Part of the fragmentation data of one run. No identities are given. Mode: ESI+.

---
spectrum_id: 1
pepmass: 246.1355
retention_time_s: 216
peak_mz: [59.061, 60.083, 85.030, 118.066, 130.068, 144.085, 146.064, 170.066, 188.078]
relInt: [63, 56, 1000, 59, 35, 39, 113, 70, 87]

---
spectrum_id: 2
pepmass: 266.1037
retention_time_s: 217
peak_mz: [70.030, 82.030, 83.034, 85.032, 112.043, 136.064, 137.069, 148.067, 149.070, 150.060, 176.061, 178.079, 179.082, 248.102]
relInt: [40, 138, 50, 120, 40, 1000, 257, 238, 40, 40, 50, 50, 73, 62]

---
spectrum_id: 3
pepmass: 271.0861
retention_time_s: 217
peak_mz: [100.993, 124.078, 128.990, 134.063, 149.074, 150.059, 152.076, 163.094, 166.078, 175.091, 176.100, 219.085, 220.093, 237.097]
relInt: [160, 42, 288, 315, 135, 230, 1000, 87, 65, 106, 219, 232, 65, 40]

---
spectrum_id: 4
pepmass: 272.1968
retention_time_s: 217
peak_mz: [60.081, 83.085, 85.029, 111.083, 128.986, 134.063, 135.067, 152.074, 153.079, 176.106, 177.101, 213.116, 220.086, 272.196]
relInt: [42, 71, 1000, 43, 44, 46, 43, 159, 144, 28, 46, 75, 69, 55]

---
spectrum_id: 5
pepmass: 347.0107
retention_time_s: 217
peak_mz: [112.930, 130.859, 156.950, 175.944, 184.950, 202.959, 210.974, 211.957, 220.967, 238.959, 254.956, 256.975, 274.988, 347.010]
relInt: [79, 79, 79, 79, 515, 118, 79, 118, 118, 244, 157, 1000, 118, 118]

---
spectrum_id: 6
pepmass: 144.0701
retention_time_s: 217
peak_mz: [41.006, 42.036, 43.020, 56.051, 57.035, 58.069, 70.064, 74.062, 83.007, 84.046, 85.010, 98.063, 102.056, 144.070]
relInt: [63, 63, 568, 1000, 955, 73, 293, 219, 73, 73, 73, 770, 146, 73]

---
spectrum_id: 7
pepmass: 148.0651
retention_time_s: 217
peak_mz: [41.044, 42.038, 44.052, 56.051, 57.035, 57.989, 58.995, 60.990, 85.016, 92.051, 106.972, 119.062, 120.046, 148.065]
relInt: [107, 107, 322, 214, 322, 322, 1000, 214, 214, 214, 214, 322, 214, 214]

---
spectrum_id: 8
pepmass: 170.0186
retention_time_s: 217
peak_mz: [55.056, 56.965, 59.062, 66.986, 68.052, 70.070, 79.057, 83.063, 85.013, 93.060, 96.072, 100.993, 110.075, 124.092]
relInt: [21, 1000, 21, 21, 21, 21, 21, 71, 21, 21, 21, 173, 32, 32]

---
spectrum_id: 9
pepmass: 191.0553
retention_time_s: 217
peak_mz: [44.051, 56.967, 58.995, 61.010, 76.024, 88.023, 148.118]
relInt: [37, 26, 68, 52, 99, 1000, 26]

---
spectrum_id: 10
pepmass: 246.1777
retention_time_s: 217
peak_mz: [60.082, 85.030, 146.064]
relInt: [36, 1000, 20]

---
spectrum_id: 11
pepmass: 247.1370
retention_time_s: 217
peak_mz: [57.072, 60.083, 85.032, 86.034, 98.976, 118.066, 136.064, 147.066]
relInt: [42, 72, 1000, 408, 28, 20, 54, 20]

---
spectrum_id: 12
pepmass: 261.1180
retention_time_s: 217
peak_mz: [44.049, 50.030, 57.963, 60.044, 70.036, 85.030, 86.060, 88.044, 98.978, 102.056, 114.053, 132.016, 148.070, 163.081]
relInt: [260, 65, 65, 195, 195, 674, 917, 395, 195, 1000, 130, 130, 195, 130]

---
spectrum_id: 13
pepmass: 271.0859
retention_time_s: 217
peak_mz: [56.965, 100.994, 128.991, 134.063, 149.072, 150.062, 152.074, 163.090, 175.089, 176.099, 219.080, 220.097, 227.092, 237.099]
relInt: [68, 166, 334, 415, 92, 221, 1000, 38, 109, 255, 249, 47, 57, 54]

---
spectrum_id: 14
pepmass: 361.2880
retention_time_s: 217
peak_mz: [79.056, 81.069, 91.054, 93.073, 95.086, 128.990, 133.105, 134.068, 149.075, 152.076, 175.089, 176.100, 210.990, 219.085]
relInt: [219, 329, 219, 219, 219, 439, 329, 439, 329, 1000, 329, 439, 329, 329]

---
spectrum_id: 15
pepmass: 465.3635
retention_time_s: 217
peak_mz: [74.078, 86.104, 97.958, 115.059, 142.018, 153.931, 162.008, 184.079, 185.134, 192.924, 231.068, 264.280, 274.967, 289.151]
relInt: [39, 39, 39, 39, 39, 39, 39, 1000, 39, 39, 39, 39, 39, 78]

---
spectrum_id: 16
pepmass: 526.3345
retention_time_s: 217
peak_mz: [60.047, 81.073, 88.041, 95.084, 97.105, 106.050, 155.014, 173.020, 184.078, 260.062, 267.275, 341.313, 354.315, 421.286]
relInt: [36, 36, 196, 36, 36, 125, 164, 54, 72, 36, 72, 1000, 172, 204]

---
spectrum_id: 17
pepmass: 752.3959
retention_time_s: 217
peak_mz: [65.043, 88.042, 113.901, 145.972, 155.007, 184.070, 321.140, 341.318, 421.297, 434.223, 533.293, 734.384, 735.371, 752.385]
relInt: [83, 250, 83, 83, 83, 167, 334, 1000, 167, 541, 334, 250, 167, 250]

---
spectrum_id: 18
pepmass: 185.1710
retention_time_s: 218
peak_mz: [57.895, 58.066, 67.051, 69.061, 72.083, 75.947, 81.071, 82.081, 84.084, 96.049, 101.014, 102.975, 112.077, 123.120]
relInt: [200, 200, 200, 200, 200, 200, 600, 200, 400, 200, 200, 1000, 600, 400]

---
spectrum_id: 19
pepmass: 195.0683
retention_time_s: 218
peak_mz: [40.990, 51.010, 66.019, 67.004, 82.015, 84.082, 85.016, 92.040, 95.001, 113.010, 123.008, 126.041, 135.030, 136.029]
relInt: [60, 90, 60, 60, 1000, 60, 274, 60, 468, 120, 419, 150, 60, 90]

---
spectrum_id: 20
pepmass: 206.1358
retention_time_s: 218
peak_mz: [57.073, 60.017, 82.016, 83.003, 85.016, 91.054, 95.001, 111.007, 123.010, 124.026, 132.053, 150.067, 160.085, 189.082]
relInt: [113, 113, 338, 450, 113, 225, 225, 450, 225, 633, 225, 1000, 338, 225]

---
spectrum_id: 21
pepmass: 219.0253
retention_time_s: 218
peak_mz: [54.992, 56.963, 98.975, 100.994, 105.058, 111.003, 119.070, 120.049, 128.054, 128.988, 131.062, 145.082, 146.083, 161.077]
relInt: [186, 372, 1000, 372, 186, 186, 186, 186, 372, 186, 558, 372, 743, 372]

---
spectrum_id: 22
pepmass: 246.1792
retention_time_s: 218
peak_mz: [60.082, 85.032]
relInt: [29, 1000]

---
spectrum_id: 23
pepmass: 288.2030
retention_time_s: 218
peak_mz: [44.051, 56.966, 59.062, 70.068, 72.080, 81.071, 86.099, 98.973, 100.996, 110.979, 116.071, 120.086, 128.991, 129.108]
relInt: [118, 118, 59, 177, 118, 118, 1000, 118, 294, 118, 177, 236, 607, 118]

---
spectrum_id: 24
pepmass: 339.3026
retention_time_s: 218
peak_mz: [55.058, 57.070, 59.063, 67.055, 69.070, 81.072, 83.089, 93.068, 95.092, 97.100, 100.993, 121.106, 238.002, 339.307]
relInt: [500, 500, 500, 750, 750, 500, 1000, 500, 750, 750, 500, 750, 750, 750]

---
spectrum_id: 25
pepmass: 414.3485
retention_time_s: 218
peak_mz: [53.998, 58.077, 84.083, 129.106, 130.090, 136.070, 147.117, 182.812, 204.140, 211.217, 223.922, 238.015, 357.324, 414.351]
relInt: [106, 106, 423, 776, 423, 106, 1000, 106, 212, 106, 106, 106, 212, 980]

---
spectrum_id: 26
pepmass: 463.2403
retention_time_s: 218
peak_mz: [70.067, 84.084, 86.098, 146.069, 147.070, 154.830, 174.064, 177.100, 184.078, 185.130, 219.143, 287.149, 341.028, 342.038]
relInt: [184, 92, 1000, 92, 92, 92, 276, 184, 459, 184, 184, 276, 276, 184]

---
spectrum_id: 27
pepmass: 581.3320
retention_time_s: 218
peak_mz: [60.036, 86.096, 155.017, 161.804, 184.064, 215.150, 247.244, 265.259, 270.004, 270.760, 275.886, 291.104, 295.018, 339.312]
relInt: [333, 333, 667, 333, 333, 333, 667, 667, 333, 333, 333, 333, 333, 1000]

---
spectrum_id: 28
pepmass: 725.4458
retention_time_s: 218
peak_mz: [53.988, 122.880, 184.085, 185.913, 220.758, 255.117, 264.287, 327.007, 354.432, 424.473, 425.888, 647.468, 681.431, 725.442]
relInt: [175, 175, 525, 175, 175, 175, 175, 175, 175, 175, 175, 525, 350, 1000]

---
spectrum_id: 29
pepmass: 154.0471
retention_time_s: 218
peak_mz: [65.040, 75.026, 91.056, 92.060, 102.048, 104.054, 117.059, 118.071, 119.076, 154.048]
relInt: [51, 34, 578, 34, 51, 51, 85, 1000, 694, 34]

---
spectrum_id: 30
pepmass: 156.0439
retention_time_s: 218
peak_mz: [56.051, 72.082, 80.050, 81.045, 82.052, 83.062, 91.059, 93.049, 102.052, 104.052, 110.075, 117.062, 118.069, 119.075]
relInt: [54, 54, 54, 54, 81, 258, 499, 81, 54, 81, 218, 81, 1000, 771]

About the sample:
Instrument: ABI Sciex 6600 TripleTOF
Run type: pooled QC
Sample: treatment: quality control; material: Breast cancer cells; sample source: MCF-7 cell; chromatography: Reversed phase; ACQUITY UPLC BEH Amide (100 x 2.1mm,1.7um)
Study: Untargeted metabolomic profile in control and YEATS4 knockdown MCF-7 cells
